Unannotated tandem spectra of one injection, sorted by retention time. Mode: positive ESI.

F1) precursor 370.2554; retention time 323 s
55.0550	2
59.0632	1
81.0721	1
86.0984	2
104.1094	1
118.9208	4
136.9276	3
162.9461	24
166.0610	1
180.9581	3
184.0780	3
222.0247	5
232.9830	1
239.1483	1
240.0331	4
252.1504	2
262.2531	17
264.2768	1
353.3442	3
355.2645	1
361.2534	22
370.2582	100

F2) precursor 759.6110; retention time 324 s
184.0735	33
701.5609	100

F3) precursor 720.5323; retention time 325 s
86.0963	1
184.0716	4
280.2623	3
306.2738	1
361.2519	1
500.4834	13
518.4943	12
621.3392	12
621.3668	2
628.9756	2
636.3879	4
657.5512	1
680.4340	5
690.9924	4
691.0253	3
720.5347	100

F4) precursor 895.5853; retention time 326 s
184.0726	17
701.5554	100
895.5875	16

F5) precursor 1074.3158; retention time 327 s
540.4744	9
664.4661	23
665.4718	2
665.4930	2
723.5417	100
723.5767	13
724.5433	55
1074.3206	88

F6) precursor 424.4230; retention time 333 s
59.0618	100
89.0615	2
133.0861	3
149.0213	5
162.9483	6
177.1148	2
239.1481	15
250.2490	3
355.2479	9
355.7548	2
364.2031	9
364.2554	40
364.7633	7
371.2998	2
407.2397	2
407.2870	3
407.3336	13
407.3927	3
418.2013	5
424.4280	47

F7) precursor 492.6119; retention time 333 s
59.0626	4
100.1153	4
236.2412	2
251.0438	24
307.1074	33
324.1162	11
363.1722	68
380.1813	4
419.2314	80
429.3740	36
457.3153	5
475.1929	6
475.2943	100
475.3254	8
475.3912	5

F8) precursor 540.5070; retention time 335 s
59.0634	47
85.0324	2
89.0596	4
133.0886	8
177.1103	7
195.0349	14
239.1409	4
264.2668	5
327.1902	19
327.2112	19
346.3259	3
464.4418	6
480.2513	12
523.4171	20
538.7692	18
540.5081	100

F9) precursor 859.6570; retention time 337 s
184.0724	11
413.2674	2
469.3348	1
599.5140	1
625.5222	1
691.5638	1
711.5272	1
797.4841	1
799.5256	1
801.5812	1
801.6318	1
841.6573	1
859.6594	100

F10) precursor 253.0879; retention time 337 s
59.0634	41
88.9375	3
114.9528	2
116.9686	66
134.9791	6
152.9896	3
195.0378	100
253.0919	10

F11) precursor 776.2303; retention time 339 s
146.9807	3
184.0741	20
185.0692	4
223.0616	7
281.0518	20
297.0834	6
299.0544	4
341.0231	13
355.0731	40
371.1010	39
389.1110	4
429.0920	24
445.1231	27
503.1041	8
503.1173	3
519.1353	4
571.4727	6
593.4574	36
717.4418	23
741.1979	15
774.5862	3
776.2308	100

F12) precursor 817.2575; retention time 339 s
59.0636	12
179.1058	2
184.0688	3
219.1717	4
329.0147	1
429.3586	1
565.0774	1
759.5770	2
817.2621	100

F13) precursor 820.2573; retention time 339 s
59.0612	14
59.0912	2
593.4627	4
762.5508	4
820.2532	100

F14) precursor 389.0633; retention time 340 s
116.9680	26
134.9795	4
195.0364	100
371.0557	18
389.0665	6

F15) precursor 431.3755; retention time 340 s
116.9680	9
134.9780	3
149.0903	1
151.0759	2
152.9911	1
163.1117	2
164.1125	1
165.0904	8
166.0946	7
167.0709	5
167.1000	3
191.1106	1
192.1092	1
195.0363	27
201.1279	1
205.1180	1
206.1227	1
207.1018	2
237.0826	47
277.1882	2
333.2773	1
431.3775	100

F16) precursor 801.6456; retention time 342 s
203.1422	2
219.1745	100
728.4603	2
784.5217	17

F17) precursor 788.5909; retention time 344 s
184.0724	17
730.5373	100
788.5950	23

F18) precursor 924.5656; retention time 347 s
184.0719	11
730.5345	100
924.5625	27

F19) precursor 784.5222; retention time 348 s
184.0733	50
185.0752	6
186.0784	2
203.1404	4
219.1745	100
724.5721	5
766.5325	7
780.5524	6

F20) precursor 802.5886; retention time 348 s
203.1433	3
219.1740	100
220.1774	54
619.4688	3
729.4626	4
743.4623	3
785.5283	23

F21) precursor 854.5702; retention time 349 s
184.0727	14
577.5175	11
794.4978	1
836.6102	1
837.5421	1
854.5652	100

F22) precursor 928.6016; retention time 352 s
341.3098	2
651.5341	100
824.5212	4
911.5617	15

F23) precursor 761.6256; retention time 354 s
184.0739	31
703.5746	100
761.6285	13

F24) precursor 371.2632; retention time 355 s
86.0978	2
93.0688	1
104.1087	3
116.9711	3
118.9202	2
136.9309	4
162.9481	28
180.9550	5
184.0718	1
195.0388	7
222.0129	2
222.0267	6
236.2440	6
240.0330	5
264.2708	13
266.1558	2
268.2627	8
274.2534	6
311.0114	3
341.7293	1
362.2594	44
371.2676	100

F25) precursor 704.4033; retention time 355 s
86.0984	3
125.0009	6
184.0738	100
185.0770	40
686.5676	11
702.3161	5

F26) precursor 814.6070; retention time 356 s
184.0743	13
756.5528	100
814.6060	17

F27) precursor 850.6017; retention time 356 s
184.0734	14
792.5540	100
850.6020	16

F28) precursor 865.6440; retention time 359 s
184.0732	10
806.5688	7
807.5726	100

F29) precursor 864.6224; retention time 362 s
184.0735	11
806.5665	100
864.6196	16

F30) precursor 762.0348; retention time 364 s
184.0735	45
502.3252	4
502.4992	3
599.5060	2
703.5736	100
704.5765	10
756.5608	2
757.5610	2

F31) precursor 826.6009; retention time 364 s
184.0730	16
627.5352	6
768.5513	100
782.5661	3
826.5928	56

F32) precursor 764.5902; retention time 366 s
184.0733	24
337.2713	3
623.5022	35
706.5376	100

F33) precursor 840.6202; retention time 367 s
184.0734	13
782.5685	100
840.6201	19

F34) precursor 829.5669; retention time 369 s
146.9815	4
184.0736	11
624.5049	9
645.4874	13
646.4875	93
769.4781	9
770.4796	100
771.5694	35

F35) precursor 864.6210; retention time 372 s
184.0736	11
806.5670	100
864.6212	11

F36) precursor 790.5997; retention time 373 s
184.0738	18
369.3521	5
732.5526	100
790.5925	26

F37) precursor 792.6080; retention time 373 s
184.0733	20
185.0764	4
370.3531	3
371.3570	2
609.4932	3
733.4753	6
733.5525	13
734.5570	100

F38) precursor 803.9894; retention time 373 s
184.0744	62
185.0775	7
621.4827	5
745.4730	5
745.5261	3
745.5538	8
745.5849	3
782.5681	85
783.5672	100
784.5728	27

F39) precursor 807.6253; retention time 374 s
86.0986	4
125.0007	10
184.0738	100
184.9631	4
185.0766	40
496.3408	3
497.3432	3
551.3312	2
624.5040	3
804.9803	19

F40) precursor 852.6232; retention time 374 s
184.0753	13
223.0626	2
283.0540	2
341.0238	2
343.0166	3
355.0706	9
356.0680	3
357.0649	4
371.0991	6
372.1064	3
373.0959	3
429.0929	2
431.0902	4
447.1093	3
505.1107	3
794.5661	100
817.2121	4
852.6107	26

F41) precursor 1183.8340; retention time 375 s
184.0719	6
717.5684	4
718.5975	5
719.5988	3
732.5490	5
732.5750	3
733.5525	9
754.5309	9
755.5349	8
756.5626	3
769.4727	6
782.5473	4
782.5825	4
804.5368	3
806.5652	29
807.5688	8
807.5975	5
808.5461	3
828.5491	38
829.5460	24
830.5547	3
1183.8345	100

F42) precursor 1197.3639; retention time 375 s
184.0747	7
770.5686	2
782.5674	52
783.5677	7
804.5519	4
805.5515	3
806.5670	100
807.5724	11
828.5538	2
829.5504	3

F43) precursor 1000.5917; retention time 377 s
184.0736	10
783.5712	2
806.5662	100
1000.5929	19

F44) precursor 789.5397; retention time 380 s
184.0725	6
184.8507	1
419.2495	1
478.3284	12
496.3461	1
502.3277	9
526.3272	8
527.3259	1
533.2964	1
575.4946	3
599.5067	2
604.5430	3
637.4319	1
661.4185	5
688.2634	2
737.4285	1
758.5678	11
759.5516	1
761.4680	2
782.5684	2
783.5717	2
789.5413	100

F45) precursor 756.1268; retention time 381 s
124.9996	2
184.0725	100
185.0779	6

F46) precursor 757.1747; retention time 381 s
184.0732	100
185.0747	14
186.0756	3
502.3401	3
695.4464	2
721.4898	4
733.5343	2
754.5372	3

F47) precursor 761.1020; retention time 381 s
86.0974	2
124.9998	4
184.0734	100
185.0763	36
186.0775	17
758.1320	3

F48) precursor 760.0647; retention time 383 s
86.0975	4
125.0000	8
184.0729	100
185.0760	36
186.0776	6
757.1249	5
758.1255	2

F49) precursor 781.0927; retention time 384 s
146.9812	12
184.0724	100
185.0757	10
186.0772	4
465.2373	3
575.5027	14
576.5071	7
579.5364	10
597.4808	53
598.4890	43
721.4789	58
722.4773	59
745.4671	3
758.5676	59
759.5715	72
760.5757	60
761.5766	34
762.5765	11

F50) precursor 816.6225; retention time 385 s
184.0731	15
758.5658	100
816.6188	14

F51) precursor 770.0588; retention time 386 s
146.9811	2
184.0729	46
185.0782	3
502.3294	3
575.4995	4
576.5081	2
579.5322	15
580.5356	100
581.5373	40
597.4868	11
598.4883	9
721.4769	14
722.4798	12
752.5504	6
753.5558	3
758.5677	91
759.5685	84
760.5757	7
770.0599	12

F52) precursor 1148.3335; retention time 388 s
184.0730	9
597.4866	2
721.4806	7
746.5687	15
758.5667	100
759.5754	10
780.5496	97
781.5525	7
809.5832	2
1148.3378	27

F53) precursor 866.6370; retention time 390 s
184.0732	11
808.5831	100
866.6327	17

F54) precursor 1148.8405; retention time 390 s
184.0718	10
719.5938	4
721.4772	3
746.5654	26
747.5735	16
758.5705	100
759.5732	40
760.5716	3
772.5950	3
780.5457	41
781.5469	21
782.5680	5
784.5671	6
785.5864	2
1148.8367	20

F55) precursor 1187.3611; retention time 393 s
184.0728	10
623.4976	4
747.4940	8
758.5664	7
759.5712	6
772.5836	14
782.5671	7
784.5826	100
785.5856	15
786.5943	3
796.5872	5
797.5793	2
805.5566	3
806.5650	92
807.5689	14
808.5789	14
809.5907	4
830.5650	3
1187.3600	25

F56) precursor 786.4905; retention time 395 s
86.0973	2
124.9999	5
184.0728	100
185.0758	50
186.0773	23
784.0627	12

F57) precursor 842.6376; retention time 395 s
184.0732	12
784.5818	100
842.6349	13

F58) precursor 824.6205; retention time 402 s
184.0723	17
766.5730	100
824.6106	42

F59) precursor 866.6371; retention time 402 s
184.0718	10
808.5821	100
866.6290	18

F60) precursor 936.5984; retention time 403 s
184.0719	11
742.5705	100
936.6021	22

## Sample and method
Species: Homo sapiens
Study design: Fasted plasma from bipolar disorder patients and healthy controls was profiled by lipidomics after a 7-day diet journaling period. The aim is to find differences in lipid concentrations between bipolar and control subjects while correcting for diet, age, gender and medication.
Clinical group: healthy control
Material: fasted plasma
Method: positive mode QTOF
Project: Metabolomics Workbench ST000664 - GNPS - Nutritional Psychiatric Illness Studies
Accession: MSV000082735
